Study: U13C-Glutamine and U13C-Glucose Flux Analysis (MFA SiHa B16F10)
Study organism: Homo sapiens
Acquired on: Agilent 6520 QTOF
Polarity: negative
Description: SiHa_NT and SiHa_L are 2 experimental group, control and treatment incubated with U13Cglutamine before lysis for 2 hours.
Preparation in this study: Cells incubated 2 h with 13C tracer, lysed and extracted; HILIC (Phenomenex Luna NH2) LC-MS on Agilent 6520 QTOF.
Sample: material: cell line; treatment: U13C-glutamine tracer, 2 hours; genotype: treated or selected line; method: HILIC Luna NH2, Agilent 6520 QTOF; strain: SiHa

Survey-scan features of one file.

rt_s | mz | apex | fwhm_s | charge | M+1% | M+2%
317 | 143.107 | 2.6e3 | 67 | - | - | -
317 | 465.169 | 1.8e3 | 13 | - | - | -
317 | 740.522 | 1.4e3 | 42 | - | - | -
318 | 415.153 | 2.5e3 | 43 | - | - | -
318 | 299.070 | 1.5e3 | 29 | - | - | -
319 | 131.089 | 2.0e3 | 24 | - | - | -
319 | 325.038 | 1.0e3 | 17 | - | - | -
320 | 360.015 | 1.9e3 | 68 | - | - | -
320 | 335.109 | 1.6e3 | 38 | - | - | -
321 | 412.125 | 1.1e3 | 28 | - | - | -
322 | 635.210 | 1.1e3 | 47 | 1 | 65 | -
323 | 398.119 | 1.6e3 | 38 | - | - | -
323 | 330.109 | 1.5e3 | 8 | - | - | -
323 | 168.059 | 1.1e3 | 6 | - | - | -
323 | 339.042 | 1.0e3 | 11 | - | - | -
324 | 351.133 | 2.5e3 | 18 | - | - | -
324 | 367.239 | 1.3e3 | 56 | - | - | -
324 | 284.033 | 1.3e3 | 42 | - | - | -
324 | 332.110 | 1.1e3 | 11 | - | - | -
325 | 240.080 | 2.9e3 | 88 | - | - | -
325 | 329.112 | 2.6e3 | 26 | - | - | -
325 | 750.538 | 2.1e3 | 50 | - | - | -
325 | 125.024 | 2.0e3 | 170 | - | - | -
325 | 400.119 | 1.2e3 | 40 | - | - | -
325 | 362.111 | 1.0e3 | 11 | - | - | -
326 | 282.037 | 2.6e3 | 62 | - | - | -
326 | 401.118 | 1.4e3 | 29 | - | - | -
326 | 334.139 | 1.3e3 | 24 | - | - | -
326 | 274.053 | 1.2e3 | 39 | - | - | -
326 | 288.067 | 9.9e2 | 13 | - | - | -
327 | 351.038 | 2.2e3 | 16 | - | - | -
327 | 442.141 | 1.1e3 | 24 | - | - | -
327 | 776.553 | 1.1e3 | 27 | - | - | -
327 | 824.580 | 1.0e3 | 37 | 1 | 49 | 73
328 | 374.123 | 1.5e3 | 22 | - | - | -
328 | 413.130 | 1.5e3 | 31 | - | - | -
328 | 356.132 | 1.3e3 | 9 | - | - | -
328 | 291.098 | 1.2e3 | 34 | - | - | -
328 | 339.036 | 1.2e3 | 15 | - | - | -
328 | 377.151 | 1.1e3 | 22 | - | - | -
